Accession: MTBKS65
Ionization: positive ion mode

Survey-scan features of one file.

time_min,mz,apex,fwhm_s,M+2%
37.34,235.185,8.2e3,28,-
37.34,552.354,7.1e3,12,-
37.37,405.201,7.1e3,25,-
37.40,224.185,1.1e4,16,-
37.40,1118.764,1.0e4,47,-
37.40,559.362,1.0e4,43,-
37.43,377.048,9.9e3,23,-
37.46,1118.647,2.1e4,191,-
37.46,387.180,2.0e4,9,-
37.46,405.209,1.1e4,32,-
37.49,309.997,1.7e4,11,-
37.49,389.111,1.3e4,48,-
37.49,198.185,9.4e3,21,-
37.52,463.130,1.4e4,28,-
37.55,843.455,8.0e3,9,-
37.55,811.878,7.3e3,7,-
37.58,518.339,1.8e4,9,-
37.58,223.599,1.7e4,12,-
37.58,1123.748,1.2e4,45,-
37.58,1146.753,1.1e4,21,-
37.61,188.020,1.6e4,16,-
37.61,259.157,1.5e4,7,-
37.61,259.162,1.3e4,7,-
37.61,383.367,1.1e4,41,-
37.61,1124.722,1.0e4,11,-
37.61,608.267,9.5e3,30,-
37.67,308.000,2.1e4,16,-
37.67,254.089,1.7e4,14,-
37.67,304.646,1.0e4,13,-
37.67,611.265,5.9e3,36,-
37.70,249.206,2.4e4,22,-
37.70,382.029,2.4e4,31,-
37.70,380.036,2.0e4,56,-
37.70,726.378,1.5e4,18,-
37.70,239.212,1.1e4,31,-
37.70,1103.624,6.1e3,11,-
37.73,470.356,3.5e4,40,-
37.73,315.093,1.7e4,69,-
37.76,345.282,1.3e4,45,-
37.76,540.622,8.5e3,32,-
37.85,188.016,2.2e4,43,-
37.85,540.927,1.7e4,11,-
37.85,540.939,1.6e4,29,-
37.85,1495.734,1.6e4,25,-
37.85,541.614,1.4e4,27,-
37.85,117.589,1.2e4,47,-
37.85,610.211,8.9e3,43,-
37.88,188.019,2.1e4,45,-
37.88,612.208,1.3e4,22,-
37.88,198.185,1.0e4,13,-
37.88,1124.754,7.5e3,47,-
37.88,811.875,6.8e3,22,-
37.91,541.281,3.2e4,27,-
37.91,609.235,1.0e4,66,-
37.91,834.910,7.3e3,9,-
37.94,811.902,1.5e4,27,-
37.94,223.598,1.0e4,29,-
37.94,304.646,9.6e3,22,-
37.97,249.206,2.0e4,25,-
37.97,309.997,2.0e4,34,-
37.97,463.130,1.3e4,31,-
37.97,405.447,9.1e3,74,-
38.00,308.000,2.2e4,45,-
38.00,378.017,7.8e3,66,-
38.03,641.270,1.8e4,36,-
38.03,189.019,1.1e4,13,-
38.03,480.157,8.0e3,13,-
38.06,540.604,1.6e4,11,-
38.06,561.818,8.8e3,16,-
38.09,117.589,1.3e4,32,-
38.09,727.328,1.1e4,23,-
38.09,1102.739,8.0e3,13,-
38.12,1104.703,1.4e4,71,-
38.12,493.117,1.1e4,31,-
38.12,810.954,8.7e3,110,-
38.12,376.022,6.0e3,18,-
38.15,1101.618,1.6e4,126,-
38.15,405.209,1.2e4,29,-
38.15,224.185,1.1e4,38,-
38.15,1125.606,8.8e3,20,-
38.18,696.416,3.4e4,11,-
38.18,679.389,3.2e4,9,-
38.18,612.288,1.4e4,13,-
38.18,359.261,9.2e3,9,-
38.21,304.634,2.0e4,92,-
38.24,235.173,8.1e3,63,-
38.24,562.342,5.5e3,16,-
38.27,381.035,3.1e4,11,-
38.27,726.345,1.8e4,25,-
38.27,1495.739,1.4e4,11,-
38.27,389.111,1.3e4,14,-
38.27,1124.721,1.2e4,22,-
38.27,1101.761,1.0e4,18,-
38.30,188.016,2.1e4,64,-
38.30,818.913,2.0e4,11,-
38.30,610.305,1.2e4,49,-
38.33,541.281,3.5e4,105,-
38.33,188.019,1.9e4,22,-
38.33,304.645,9.5e3,26,-
38.33,311.994,8.6e3,18,-
38.36,198.185,1.4e4,22,-
38.36,223.595,1.3e4,9,-
38.36,143.118,1.1e4,18,-
38.36,377.047,1.1e4,53,-
38.36,463.130,1.0e4,15,-
38.36,117.590,9.8e3,13,-
38.36,383.366,7.0e3,20,-
38.42,189.018,1.3e4,29,-
38.42,190.014,7.2e3,15,-
38.45,811.902,1.6e4,18,-
38.45,376.020,6.8e3,11,-
38.51,381.035,3.6e4,18,-
38.51,188.019,2.3e4,58,-
38.51,249.206,2.3e4,36,-
38.54,545.943,1.3e4,44,-
38.54,811.440,5.6e3,18,-
38.57,308.000,2.1e4,24,-
38.57,309.997,1.8e4,38,-
38.57,266.227,8.2e3,60,-
38.57,378.017,6.8e3,63,-
38.57,608.889,6.0e3,9,-
38.60,117.590,1.2e4,88,-
38.60,235.185,7.7e3,38,-
38.67,470.356,3.2e4,82,-
38.67,810.452,1.3e4,11,-
38.67,1119.767,9.4e3,45,-
38.70,223.599,1.2e4,16,-
38.70,608.267,8.4e3,31,-
38.70,405.460,6.4e3,22,-
38.73,381.035,3.7e4,11,-
38.73,1121.729,1.7e4,47,-
38.73,540.621,9.2e3,29,-
38.73,610.210,9.1e3,73,-
38.76,327.271,1.5e4,14,-
38.76,611.277,1.0e4,9,-
38.79,811.876,7.1e3,54,-
38.81,266.233,3.7e4,14,-
38.81,117.589,1.5e4,40,-
38.81,235.185,7.4e3,11,-
38.85,309.997,1.6e4,13,-
38.88,345.282,7.9e3,20,-
38.91,304.646,1.1e4,36,-
38.91,1101.763,5.8e3,15,-
38.94,389.111,1.2e4,44,-
38.94,1123.749,9.6e3,31,-
38.97,726.376,1.6e4,33,-
38.97,1124.722,1.3e4,18,-
38.97,254.089,1.1e4,71,-
38.97,405.209,8.6e3,45,-
39.00,818.412,1.9e4,74,-
39.00,493.117,9.5e3,20,-
39.00,304.645,9.3e3,22,-
39.00,382.037,7.0e3,9,-
39.06,506.331,2.4e4,7,-
39.06,628.194,1.6e4,25,-
39.06,315.093,1.2e4,22,-
39.06,239.212,1.1e4,13,-
39.06,469.361,6.5e3,12,-
39.09,612.207,1.4e4,60,-
39.09,376.021,6.9e3,38,-
39.09,405.200,6.4e3,16,-
39.12,309.997,1.6e4,13,-
39.12,727.328,1.1e4,56,-
39.15,223.596,1.0e4,27,-
39.15,359.261,1.0e4,20,-
39.15,551.330,7.7e3,14,-
39.15,608.264,7.0e3,14,-
39.15,779.503,6.8e3,16,-
39.18,381.035,3.6e4,42,-
39.21,382.029,2.4e4,20,-
39.21,541.615,1.0e4,49,-
39.24,249.206,2.0e4,7,-
39.24,143.118,7.0e3,24,-
39.24,376.021,6.1e3,16,-
39.24,378.048,5.9e3,13,-
39.27,189.016,1.5e4,53,-
39.27,224.185,1.1e4,46,-
39.27,540.956,8.3e3,22,-
39.27,546.278,6.4e3,7,-
39.27,190.014,6.2e3,7,-
39.30,1119.649,1.6e4,29,-
39.30,117.590,1.2e4,15,-
39.30,189.019,8.7e3,31,-
39.30,304.645,7.6e3,31,-
39.33,377.047,1.1e4,11,-
39.33,391.284,7.7e3,11,-
39.36,540.604,1.9e4,27,-
39.36,249.206,1.8e4,16,-
39.39,376.287,1.1e4,15,-
39.42,341.250,1.0e4,73,-
39.42,551.329,7.0e3,22,-
39.45,1133.741,1.4e4,150,-
39.45,482.323,1.4e4,11,-
39.45,343.266,1.1e4,22,-
39.48,726.376,1.1e4,11,-
39.48,235.185,7.2e3,37,-
39.51,338.341,2.2e4,26,-
39.51,308.000,2.1e4,26,-
39.54,382.029,2.8e4,22,-
39.54,469.339,7.6e3,11,-
